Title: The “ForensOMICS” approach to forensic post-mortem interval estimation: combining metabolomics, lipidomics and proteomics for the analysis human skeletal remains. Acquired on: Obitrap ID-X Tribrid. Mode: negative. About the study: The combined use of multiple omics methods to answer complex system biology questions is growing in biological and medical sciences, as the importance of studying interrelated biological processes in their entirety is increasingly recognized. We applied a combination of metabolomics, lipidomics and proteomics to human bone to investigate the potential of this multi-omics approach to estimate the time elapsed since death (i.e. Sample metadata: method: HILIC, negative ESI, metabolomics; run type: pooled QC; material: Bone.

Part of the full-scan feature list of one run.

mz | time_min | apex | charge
437.059 | 1.85 | 6.3e4 | -
362.239 | 1.85 | 6.3e4 | -
500.307 | 1.85 | 6.2e4 | -
505.049 | 1.85 | 5.7e4 | -
374.265 | 1.85 | 4.5e4 | -
397.224 | 1.86 | 2.4e5 | 1
515.183 | 1.86 | 2.3e5 | 1
670.412 | 1.86 | 2.1e5 | 1
517.199 | 1.86 | 1.9e5 | 1
461.157 | 1.86 | 1.7e5 | -
423.007 | 1.86 | 1.7e5 | 1
529.145 | 1.86 | 1.3e5 | -
377.002 | 1.86 | 1.2e5 | -
583.148 | 1.86 | 1.1e5 | -
703.149 | 1.86 | 1.1e5 | -
592.275 | 1.86 | 9.7e4 | -
601.159 | 1.86 | 9.0e4 | -
607.402 | 1.86 | 8.9e4 | -
539.356 | 1.86 | 8.5e4 | -
472.311 | 1.86 | 8.3e4 | -
653.497 | 1.86 | 8.1e4 | -
422.280 | 1.86 | 7.7e4 | -
651.135 | 1.86 | 7.2e4 | -
449.041 | 1.86 | 7.0e4 | -
551.355 | 1.86 | 6.9e4 | -
537.269 | 1.86 | 6.6e4 | -
585.359 | 1.86 | 6.4e4 | -
622.438 | 1.86 | 6.4e4 | -
546.270 | 1.86 | 5.7e4 | -
509.007 | 1.86 | 5.6e4 | -
453.320 | 1.86 | 5.2e4 | -
455.285 | 1.86 | 5.2e4 | -
647.396 | 1.86 | 5.1e4 | -
599.144 | 1.86 | 5.0e4 | -
407.221 | 1.86 | 5.0e4 | -
377.159 | 1.86 | 4.8e4 | -
459.258 | 1.86 | 4.5e4 | -
453.247 | 1.86 | 4.4e4 | -
647.448 | 1.87 | 1.7e5 | 1
387.213 | 1.87 | 1.4e5 | -
395.182 | 1.87 | 1.4e5 | -
499.373 | 1.87 | 1.2e5 | -
603.425 | 1.87 | 1.2e5 | -
465.185 | 1.87 | 1.2e5 | -
400.094 | 1.87 | 1.1e5 | -
585.186 | 1.87 | 1.1e5 | -
737.134 | 1.87 | 1.0e5 | -
463.169 | 1.87 | 9.2e4 | -
531.157 | 1.87 | 8.5e4 | -
605.388 | 1.87 | 7.7e4 | -
597.131 | 1.87 | 7.6e4 | -
425.274 | 1.87 | 7.2e4 | -
637.178 | 1.87 | 7.1e4 | -
410.325 | 1.87 | 7.0e4 | -
645.379 | 1.87 | 6.9e4 | -
721.161 | 1.87 | 6.7e4 | -
568.179 | 1.87 | 6.5e4 | -
653.174 | 1.87 | 6.5e4 | -
697.423 | 1.87 | 6.3e4 | -
376.249 | 1.87 | 6.3e4 | -
567.351 | 1.87 | 6.3e4 | -
559.430 | 1.87 | 6.2e4 | -
489.212 | 1.87 | 5.9e4 | -
497.173 | 1.87 | 5.7e4 | -
403.208 | 1.87 | 5.7e4 | -
595.366 | 1.87 | 5.6e4 | -
487.289 | 1.87 | 5.6e4 | -
855.029 | 1.87 | 5.5e4 | -
408.310 | 1.87 | 5.5e4 | -
624.404 | 1.87 | 5.5e4 | -
457.243 | 1.87 | 5.0e4 | -
599.451 | 1.87 | 5.0e4 | -
595.419 | 1.87 | 5.0e4 | -
669.492 | 1.87 | 4.8e4 | -
669.148 | 1.87 | 4.7e4 | -
619.474 | 1.87 | 4.6e4 | -
430.189 | 1.87 | 4.3e4 | -
501.204 | 1.88 | 1.6e5 | -
533.173 | 1.88 | 1.0e5 | -
463.325 | 1.88 | 9.6e4 | -
569.190 | 1.88 | 8.5e4 | -
529.302 | 1.88 | 8.2e4 | -
611.428 | 1.88 | 8.0e4 | -
645.433 | 1.88 | 7.6e4 | -
477.131 | 1.88 | 6.9e4 | -
719.122 | 1.88 | 5.9e4 | -
611.395 | 1.88 | 5.3e4 | -
613.377 | 1.88 | 4.5e4 | -
365.267 | 1.88 | 4.4e4 | -
379.187 | 1.89 | 2.3e5 | -
565.445 | 1.89 | 9.8e4 | -
610.356 | 1.89 | 9.7e4 | -
510.986 | 1.89 | 5.3e4 | -
629.438 | 1.90 | 2.2e5 | 1
361.165 | 1.90 | 1.1e5 | -
444.331 | 1.90 | 6.5e4 | -
638.415 | 1.90 | 5.8e4 | -
519.280 | 1.90 | 5.4e4 | -
420.049 | 1.90 | 4.9e4 | -
441.250 | 1.91 | 1.6e5 | -
